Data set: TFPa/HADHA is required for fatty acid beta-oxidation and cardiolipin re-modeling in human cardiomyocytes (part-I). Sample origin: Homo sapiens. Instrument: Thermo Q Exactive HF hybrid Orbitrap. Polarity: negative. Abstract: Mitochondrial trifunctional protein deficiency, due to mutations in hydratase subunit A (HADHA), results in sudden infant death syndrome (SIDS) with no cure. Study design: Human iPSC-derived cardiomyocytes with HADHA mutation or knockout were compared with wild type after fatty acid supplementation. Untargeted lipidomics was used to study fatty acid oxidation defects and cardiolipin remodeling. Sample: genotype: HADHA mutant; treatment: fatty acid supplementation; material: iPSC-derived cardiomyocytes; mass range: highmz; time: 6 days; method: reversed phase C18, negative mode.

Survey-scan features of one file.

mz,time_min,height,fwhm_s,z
1668.0448,4.01,1.2e5,3,-
1813.0414,4.01,8.8e4,3,1
1659.0706,4.01,6.7e4,3,-
1670.0569,4.01,5.4e4,3,-
1895.0438,4.01,3.4e4,3,-
1572.0651,4.01,3.2e4,3,-
1949.0509,4.01,2.8e4,3,-
1898.0323,4.01,1.9e4,2,-
1829.0124,4.01,1.7e4,3,-
1861.0359,4.01,1.6e4,3,-
1730.0666,4.01,5.8e4,3,-
1888.0253,4.01,4.5e4,4,1
1223.7470,4.01,2.3e4,3,1
1767.8422,4.01,1.7e4,2,1
1925.0124,4.02,1.5e4,7,1
1669.0491,4.02,9.2e4,3,-
1812.0388,4.02,8.2e4,3,-
1594.0573,4.02,5.9e4,3,1
1767.7835,4.02,3.8e4,2,1
1858.0443,4.02,3.8e4,3,1
1877.0453,4.02,3.1e4,4,-
1769.3100,4.02,3.0e4,2,-
1768.3044,4.02,2.6e4,2,2
1671.0668,4.02,2.1e4,3,1
1941.0546,4.02,1.9e4,4,-
1769.4549,4.02,1.7e4,2,1
1789.7587,4.02,1.6e4,2,1
1644.0673,4.02,1.2e5,2,1
1728.0559,4.02,9.7e4,3,1
1570.0586,4.02,8.2e4,3,1
1866.0441,4.02,7.5e4,3,1
1806.0276,4.02,5.1e4,3,1
1851.0191,4.02,5.0e4,4,1
1954.0643,4.02,4.5e4,3,1
1768.3635,4.02,3.7e4,2,1
1731.0767,4.02,3.7e4,4,1
1618.0418,4.02,3.0e4,5,-
1696.0709,4.02,2.7e4,5,1
1209.7258,4.02,2.4e4,2,1
1896.0474,4.02,2.4e4,3,1
1544.0387,4.02,2.3e4,3,1
1767.7074,4.02,2.1e4,2,-
1661.0808,4.02,2.1e4,3,-
1600.0849,4.02,1.9e4,2,1
1663.0726,4.02,1.8e4,3,-
1573.0688,4.02,1.7e4,2,-
1542.0256,4.02,1.6e4,2,1
1547.0457,4.02,1.6e4,3,-
1604.0261,4.03,7.3e4,2,1
1694.0544,4.03,8.6e4,6,1
1599.0837,4.03,5.1e4,2,-
1894.0402,4.03,4.2e4,3,-
1498.9536,4.03,2.9e4,3,1
1948.0457,4.03,2.9e4,3,-
1518.0267,4.03,2.8e4,2,1
1956.0680,4.03,2.5e4,3,-
1891.0233,4.03,2.4e4,4,1
1476.9757,4.03,2.3e4,2,1
1910.0005,4.03,2.2e4,4,1
1846.0011,4.03,2.1e4,3,-
1828.0194,4.03,2.1e4,5,-
1835.0266,4.03,1.9e4,2,-
1854.0364,4.03,1.8e4,3,-
1662.0785,4.03,1.6e4,2,-
1970.0305,4.03,1.6e4,4,-
1617.0243,4.04,3.0e4,4,-
1950.0531,4.04,1.8e4,4,-
1558.0725,4.04,1.0e5,2,1
1816.0713,4.04,7.3e4,2,1
1786.0601,4.04,3.6e4,2,1
1640.0855,4.04,2.6e4,2,1
1726.0390,4.04,2.1e4,3,1
1898.0604,4.04,2.0e4,2,-
1643.0427,4.05,3.8e4,3,-
1767.0635,4.06,7.8e4,2,-
1746.0847,4.06,6.4e4,3,1
1738.0211,4.06,2.6e4,3,1
1665.0198,4.06,2.5e4,2,-
1472.0748,4.06,2.1e4,2,1
1534.0754,4.07,2.9e4,2,1
1619.0485,4.07,2.9e4,5,-
1660.0874,4.07,2.4e4,2,-
1713.0142,4.07,1.9e4,3,-
1277.7369,4.10,1.8e4,3,-
1243.7603,4.12,2.9e4,3,-
1244.7591,4.13,2.0e4,3,-
1683.0825,4.13,2.5e4,3,-
1706.0760,4.14,2.6e4,3,-
1708.0979,4.14,2.1e4,3,1
1598.0874,4.14,1.8e4,2,-
1567.0275,4.14,1.7e4,3,-
1680.0666,4.14,3.5e4,3,1
1658.0790,4.14,5.1e4,2,1
1652.0256,4.14,2.1e4,2,1
1611.0781,4.14,1.7e4,2,-
1546.0599,4.15,9.0e4,2,1
1631.0458,4.15,7.0e4,2,1
1568.0411,4.15,6.4e4,2,1
1499.0923,4.15,4.2e4,2,1
1560.0912,4.15,4.1e4,2,-
